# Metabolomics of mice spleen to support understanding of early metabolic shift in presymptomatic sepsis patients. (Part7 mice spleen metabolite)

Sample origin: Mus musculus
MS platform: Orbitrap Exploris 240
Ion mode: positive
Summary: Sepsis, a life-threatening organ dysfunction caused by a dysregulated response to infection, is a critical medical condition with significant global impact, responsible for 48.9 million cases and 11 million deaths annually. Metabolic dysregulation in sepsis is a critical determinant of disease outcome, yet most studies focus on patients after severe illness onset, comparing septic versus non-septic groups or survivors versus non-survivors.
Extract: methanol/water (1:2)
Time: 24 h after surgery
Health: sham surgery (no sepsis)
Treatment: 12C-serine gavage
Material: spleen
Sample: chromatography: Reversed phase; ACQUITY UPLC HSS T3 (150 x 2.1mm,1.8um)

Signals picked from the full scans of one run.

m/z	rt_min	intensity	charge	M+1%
533.280	12.02	1.5e5	1	50
554.429	12.09	2.5e5	1	34
746.562	12.09	1.2e5	-	-
372.893	12.09	1.1e5	-	-
441.298	12.09	1.1e5	-	-
388.342	12.12	1.2e5	-	-
510.400	12.15	2.6e5	1	31
702.536	12.16	1.4e5	-	-
87.084	12.17	2.4e5	-	-
278.245	12.18	8.7e5	1	23
658.510	12.18	2.2e5	1	28
344.316	12.20	1.5e5	-	-
614.484	12.23	2.1e5	1	34
466.374	12.24	1.7e5	-	-
297.279	12.26	1.9e5	-	-
686.504	12.26	1.4e5	-	-
337.272	12.26	1.1e5	-	-
570.457	12.28	2.7e5	1	32
526.431	12.31	2.8e5	-	-
642.479	12.32	1.9e5	-	-
768.555	12.35	1.1e5	-	-
482.405	12.37	3.1e5	1	31
598.453	12.37	2.3e5	1	37
439.379	12.38	2.2e5	-	-
385.379	12.39	2.1e5	-	-
331.284	12.40	6.0e5	1	19
438.379	12.40	2.6e5	-	-
313.274	12.41	5.2e5	1	20
369.240	12.41	1.4e5	-	-
289.274	12.43	3.0e5	-	-
554.428	12.43	2.4e5	1	32
394.353	12.43	2.4e5	-	-
427.303	12.43	2.3e5	1	33
350.326	12.43	2.0e5	-	-
377.326	12.43	1.2e5	-	-
479.371	12.44	3.6e5	-	-
333.300	12.47	2.4e5	-	-
348.275	12.48	2.6e5	-	-
219.174	12.48	1.1e5	-	-
510.400	12.52	2.0e5	1	33
716.552	12.60	1.4e5	-	-
466.374	12.61	1.3e5	-	-
672.526	12.65	2.0e5	1	45
628.499	12.72	3.0e5	1	39
584.473	12.75	4.1e5	1	33
285.221	12.80	1.2e5	-	-
540.447	12.81	4.2e5	1	41
496.421	12.87	4.4e5	1	26
452.395	12.90	3.4e5	1	26
304.261	12.92	3.0e5	-	-
282.279	12.93	1.1e6	1	20
408.368	12.94	1.7e5	-	-
672.525	12.95	1.3e5	-	-
373.311	12.99	1.9e5	-	-
431.209	13.00	1.7e5	-	-
85.101	13.00	1.0e5	-	-
387.327	13.00	1.0e5	-	-
362.327	13.01	8.7e5	1	19
239.237	13.01	8.2e5	1	19
374.307	13.01	6.9e5	1	19
357.280	13.01	2.8e5	-	-
691.530	13.01	2.0e5	1	56
257.247	13.01	1.8e5	-	-
686.576	13.01	1.4e5	1	69
378.266	13.01	1.0e5	-	-
379.263	13.03	3.1e5	-	-
388.323	13.03	3.0e5	-	-
409.253	13.03	1.2e5	-	-
271.263	13.03	1.1e5	-	-
584.473	13.04	2.2e5	1	37
393.278	13.04	1.9e5	-	-
397.272	13.04	1.3e5	-	-
709.540	13.04	1.1e5	-	-
270.279	13.05	1.7e5	-	-
672.525	13.17	1.3e5	1	48
628.499	13.19	1.9e5	1	47
87.077	13.20	2.5e5	-	-
452.395	13.20	2.1e5	1	26
584.473	13.28	2.5e5	1	32
540.447	13.33	2.7e5	-	-
496.421	13.35	2.7e5	-	-
87.079	13.38	6.8e5	-	-
452.395	13.48	2.3e5	-	-
568.442	13.48	1.1e5	-	-
427.391	13.55	1.8e5	1	36
303.289	13.55	1.5e5	-	-
524.416	13.57	1.2e5	-	-
702.214	13.61	1.5e5	1	65
672.525	13.70	1.3e5	-	-
628.499	13.76	2.1e5	1	38
281.246	13.82	1.3e5	-	-
340.394	13.83	1.2e5	-	-
366.373	13.84	2.3e5	-	-
380.301	13.84	1.1e5	-	-
584.473	13.85	2.3e5	1	33
540.447	13.90	3.0e5	1	36
308.295	13.93	1.2e5	-	-
496.421	13.98	3.0e5	1	34
452.395	14.04	2.9e5	1	24
655.262	14.05	1.7e5	-	-
408.368	14.07	2.1e5	-	-
303.289	14.08	2.7e5	-	-
632.277	14.09	2.7e5	-	-
654.259	14.12	6.0e5	-	-
649.303	14.13	3.4e5	1	32
364.342	14.13	1.5e5	-	-
347.316	14.13	1.3e5	-	-
297.279	14.16	1.8e5	-	-
670.233	14.20	2.3e5	-	-
548.452	14.22	1.8e5	-	-
554.410	14.27	1.0e5	-	-
491.309	14.31	1.1e5	-	-
475.173	14.40	1.0e5	-	-
356.279	14.47	1.9e5	-	-
804.490	14.53	1.2e5	-	-
334.308	14.59	1.3e5	-	-
87.084	14.72	2.4e5	-	-
73.067	14.76	1.3e5	-	-
367.281	14.77	1.5e5	-	-
412.378	14.84	2.6e5	1	30
300.290	14.89	1.7e5	-	-
87.084	14.90	2.4e5	-	-
